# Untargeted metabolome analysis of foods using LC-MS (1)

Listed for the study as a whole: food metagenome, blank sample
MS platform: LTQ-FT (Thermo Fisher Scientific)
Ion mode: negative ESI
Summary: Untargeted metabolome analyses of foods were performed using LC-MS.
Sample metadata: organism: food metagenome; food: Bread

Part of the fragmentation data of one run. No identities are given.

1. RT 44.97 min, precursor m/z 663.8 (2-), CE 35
# peak_mz	rel. int.
468.5	74
497.0	475
497.9	58
518.9	734
519.6	323
613.5	115
614.2	93
641.1	89
642.1	1000
643.1	88

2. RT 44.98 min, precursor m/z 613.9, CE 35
# peak_mz	rel. int.
468.1	200
478.5	263
550.4	291
555.1	216
567.4	533
568.8	383
569.5	689
578.0	374
595.4	1000
596.5	400

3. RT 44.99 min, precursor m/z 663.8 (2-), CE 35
# peak_mz	rel. int.
468.5	80
497.0	456
518.9	663
519.5	294
613.6	251
619.0	63
641.0	78
642.1	1000
981.6	26
1038.4	27

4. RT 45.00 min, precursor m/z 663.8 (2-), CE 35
# peak_mz	rel. int.
468.3	47
497.1	513
497.9	37
519.0	1000
520.0	59
613.6	209
614.4	39
642.1	988
643.0	85
1038.6	36

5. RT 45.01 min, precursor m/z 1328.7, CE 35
# peak_mz	rel. int.
927.5	33
937.4	37
994.6	177
1038.6	307
1209.5	48
1227.7	67
1266.5	294
1284.6	286
1292.6	62
1310.5	1000

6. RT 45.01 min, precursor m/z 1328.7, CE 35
# peak_mz	rel. int.
994.6	211
995.6	164
1038.5	350
1039.6	181
1266.5	300
1267.6	240
1284.6	356
1285.7	274
1310.6	1000
1311.6	778

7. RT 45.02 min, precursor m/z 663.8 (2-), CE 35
# peak_mz	rel. int.
468.7	66
497.2	405
498.1	77
519.2	846
520.0	118
613.8	187
641.7	223
642.5	1000
643.4	94
1039.5	65

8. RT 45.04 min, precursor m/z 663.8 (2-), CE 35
# peak_mz	rel. int.
468.6	115
497.1	485
518.9	729
519.5	363
613.7	257
619.2	34
640.9	30
642.1	1000
642.9	105
981.6	39

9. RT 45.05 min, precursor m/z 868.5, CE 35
# peak_mz	rel. int.
524.2	31
527.4	61
571.4	78
693.5	91
794.5	185
806.6	74
824.5	1000
838.6	380
846.1	113
850.4	149

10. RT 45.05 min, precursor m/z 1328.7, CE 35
# peak_mz	rel. int.
927.4	46
937.8	34
994.6	213
1038.5	295
1209.5	67
1227.4	38
1266.6	313
1284.6	290
1292.4	56
1310.6	1000

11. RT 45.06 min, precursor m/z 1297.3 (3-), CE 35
# peak_mz	rel. int.
1228.2	220
1237.2	80
1243.0	1000
1250.9	134
1261.1	169
1264.9	119
1266.0	73
1267.1	294
1276.4	105
1278.5	91

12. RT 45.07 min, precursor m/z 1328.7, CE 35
# peak_mz	rel. int.
994.5	198
995.5	105
1038.5	393
1039.6	189
1266.5	279
1267.5	190
1284.6	445
1285.7	235
1310.5	1000
1311.5	871
